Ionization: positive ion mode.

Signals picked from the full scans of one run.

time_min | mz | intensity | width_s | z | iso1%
17.77 | 431.331 | 9.4e1 | 6 | - | -
17.77 | 540.427 | 8.8e1 | 20 | - | -
17.77 | 412.378 | 7.2e1 | 7 | - | -
17.77 | 442.420 | 6.9e1 | 7 | - | -
17.77 | 383.324 | 6.9e1 | 3 | - | -
17.77 | 432.346 | 6.5e1 | 5 | - | -
17.77 | 514.523 | 5.9e1 | 5 | - | -
17.77 | 832.229 | 4.4e1 | 4 | - | -
17.77 | 366.317 | 1.6e2 | 5 | - | -
17.77 | 702.529 | 1.3e2 | 11 | - | -
17.77 | 497.468 | 1.3e2 | 10 | - | -
17.77 | 641.541 | 1.2e2 | 3 | - | -
17.77 | 433.343 | 1.1e2 | 12 | - | -
17.77 | 217.105 | 1.1e2 | 45 | - | -
17.77 | 663.637 | 1.1e2 | 6 | - | -
17.77 | 675.646 | 8.9e1 | 3 | - | -
17.77 | 527.526 | 7.6e1 | 4 | - | -
17.77 | 528.544 | 6.3e1 | 6 | - | -
17.77 | 352.303 | 5.1e1 | 7 | - | -
17.77 | 906.229 | 4.9e1 | 4 | - | -
17.78 | 495.450 | 1.6e2 | 12 | - | -
17.78 | 419.326 | 1.4e2 | 21 | - | -
17.78 | 597.596 | 1.1e2 | 6 | - | -
17.78 | 746.555 | 1.0e2 | 7 | - | -
17.78 | 474.389 | 1.0e2 | 2 | - | -
17.78 | 696.594 | 9.6e1 | 7 | - | -
17.78 | 611.620 | 9.6e1 | 4 | - | -
17.78 | 395.329 | 8.8e1 | 3 | - | -
17.78 | 428.407 | 5.7e1 | 4 | - | -
17.78 | 542.557 | 5.0e1 | 4 | - | -
17.79 | 409.349 | 1.3e2 | 13 | - | -
17.79 | 484.820 | 6.9e1 | 3 | - | -
17.80 | 667.611 | 9.8e1 | 3 | - | -
17.81 | 508.820 | 1.1e2 | 3 | - | -
17.82 | 150.963 | 1.3e2 | 2 | - | -
17.82 | 104.011 | 9.4e1 | 3 | - | -
17.82 | 408.796 | 7.8e1 | 2 | - | -
17.83 | 462.816 | 8.6e1 | 3 | - | -
17.83 | 126.967 | 5.3e1 | 10 | - | -
17.83 | 135.930 | 4.1e1 | 2 | - | -
17.86 | 279.858 | 6.5e1 | 4 | - | -
17.86 | 163.995 | 6.0e1 | 8 | - | -
17.87 | 241.886 | 1.4e2 | 6 | 1 | 22
17.87 | 277.861 | 1.3e2 | 7 | - | -
17.87 | 130.011 | 9.8e1 | 9 | - | -
17.87 | 275.888 | 9.6e1 | 5 | - | -
17.87 | 291.857 | 6.0e1 | 6 | - | -
17.87 | 336.876 | 3.5e1 | 4 | - | -
17.88 | 110.522 | 9.3e1 | 13 | - | -
17.88 | 109.022 | 4.9e1 | 11 | - | -
17.88 | 250.974 | 4.7e1 | 4 | - | -
17.88 | 158.006 | 1.4e2 | 14 | - | -
17.88 | 140.962 | 5.7e1 | 10 | - | -
17.88 | 105.965 | 5.3e1 | 7 | - | -
17.88 | 420.782 | 4.6e1 | 3 | - | -
17.88 | 318.888 | 4.3e1 | 3 | - | -
17.89 | 147.971 | 1.4e2 | 15 | - | -
17.89 | 171.995 | 1.2e2 | 15 | - | -
17.90 | 303.882 | 1.5e2 | 11 | - | -
17.90 | 279.864 | 4.7e1 | 3 | - | -
17.90 | 512.814 | 4.7e1 | 3 | - | -
17.90 | 312.884 | 4.2e1 | 8 | - | -
17.90 | 176.974 | 4.0e1 | 10 | - | -
17.91 | 153.955 | 1.6e2 | 10 | - | -
17.91 | 138.997 | 6.1e1 | 12 | - | -
17.92 | 453.776 | 7.0e1 | 10 | - | -
17.93 | 297.880 | 1.4e2 | 12 | - | -
17.93 | 406.785 | 5.1e1 | 3 | - | -
17.93 | 371.789 | 5.0e1 | 3 | - | -
17.93 | 512.809 | 4.4e1 | 5 | - | -
17.94 | 304.890 | 1.2e2 | 9 | - | -
17.94 | 247.944 | 7.4e1 | 5 | - | -
17.94 | 361.793 | 3.9e1 | 3 | - | -
17.94 | 246.941 | 3.5e1 | 13 | - | -
17.94 | 263.868 | 6.8e1 | 18 | - | -
17.95 | 184.986 | 1.1e2 | 11 | - | -
17.95 | 480.709 | 7.3e1 | 11 | - | -
17.95 | 152.998 | 5.6e1 | 6 | - | -
17.95 | 291.866 | 4.6e1 | 6 | - | -
17.96 | 408.784 | 1.6e2 | 14 | - | -
17.96 | 142.965 | 1.5e2 | 21 | - | -
17.96 | 276.893 | 6.9e1 | 12 | - | -
17.96 | 102.015 | 6.3e1 | 19 | - | -
17.96 | 112.962 | 6.0e1 | 23 | - | -
17.97 | 247.946 | 7.6e1 | 8 | - | -
17.97 | 165.988 | 3.8e1 | 9 | - | -
17.98 | 254.858 | 6.8e1 | 6 | - | -
17.98 | 305.888 | 5.6e1 | 6 | - | -
17.99 | 114.969 | 1.3e2 | 22 | - | -
17.99 | 256.877 | 9.1e1 | 4 | - | -
17.99 | 259.891 | 1.3e2 | 13 | - | -
17.99 | 318.791 | 8.2e1 | 9 | - | -
18.00 | 363.787 | 1.6e2 | 14 | - | -
18.00 | 180.991 | 5.4e1 | 7 | - | -
18.00 | 260.880 | 5.1e1 | 9 | - | -
18.00 | 125.964 | 4.3e1 | 9 | - | -
18.01 | 276.897 | 6.6e1 | 8 | - | -
18.01 | 155.994 | 5.3e1 | 5 | - | -
18.01 | 201.000 | 5.0e1 | 4 | - | -
18.01 | 271.888 | 4.5e1 | 3 | - | -
18.02 | 244.871 | 5.8e1 | 11 | - | -
18.02 | 126.970 | 4.8e1 | 9 | - | -
18.02 | 481.713 | 3.9e1 | 9 | - | -
18.03 | 509.718 | 5.4e1 | 5 | - | -
18.03 | 131.973 | 3.8e1 | 18 | - | -
18.03 | 230.886 | 3.5e1 | 12 | - | -
18.04 | 143.963 | 8.5e1 | 22 | - | -
18.05 | 156.971 | 7.4e1 | 7 | - | -
18.05 | 140.959 | 5.3e1 | 5 | - | -
18.07 | 140.956 | 3.6e1 | 8 | - | -
18.08 | 125.969 | 4.1e1 | 7 | - | -
18.14 | 140.961 | 4.0e1 | 12 | - | -
18.17 | 145.934 | 4.0e1 | 3 | - | -
18.21 | 111.969 | 6.4e1 | 5 | - | -
18.28 | 142.964 | 6.2e1 | 6 | - | -
18.37 | 159.971 | 5.7e1 | 10 | - | -
18.41 | 111.974 | 4.3e1 | 3 | - | -
18.43 | 142.962 | 5.4e1 | 12 | - | -
18.47 | 186.960 | 5.3e1 | 17 | - | -
18.50 | 117.937 | 4.7e1 | 15 | - | -
18.53 | 145.933 | 4.8e1 | 21 | - | -
18.56 | 159.968 | 3.9e1 | 10 | - | -
18.59 | 246.864 | 4.4e1 | 3 | - | -
18.60 | 117.935 | 4.5e1 | 7 | - | -
18.60 | 139.966 | 4.5e1 | 14 | - | -
18.65 | 246.861 | 3.8e1 | 4 | - | -
18.67 | 186.953 | 3.7e1 | 3 | - | -
18.67 | 182.965 | 3.5e1 | 5 | - | -
18.70 | 142.963 | 4.5e1 | 10 | - | -
18.78 | 128.951 | 4.6e1 | 7 | - | -
18.86 | 145.932 | 5.1e1 | 8 | - | -
18.94 | 146.938 | 5.4e1 | 7 | - | -
19.02 | 145.932 | 5.5e1 | 18 | - | -
19.09 | 146.939 | 5.6e1 | 29 | - | -
19.12 | 113.965 | 8.9e1 | 11 | - | -
19.21 | 163.943 | 3.4e1 | 6 | - | -
19.25 | 107.955 | 4.6e1 | 7 | - | -
19.31 | 145.933 | 6.3e1 | 13 | - | -
19.36 | 128.950 | 4.8e1 | 7 | - | -
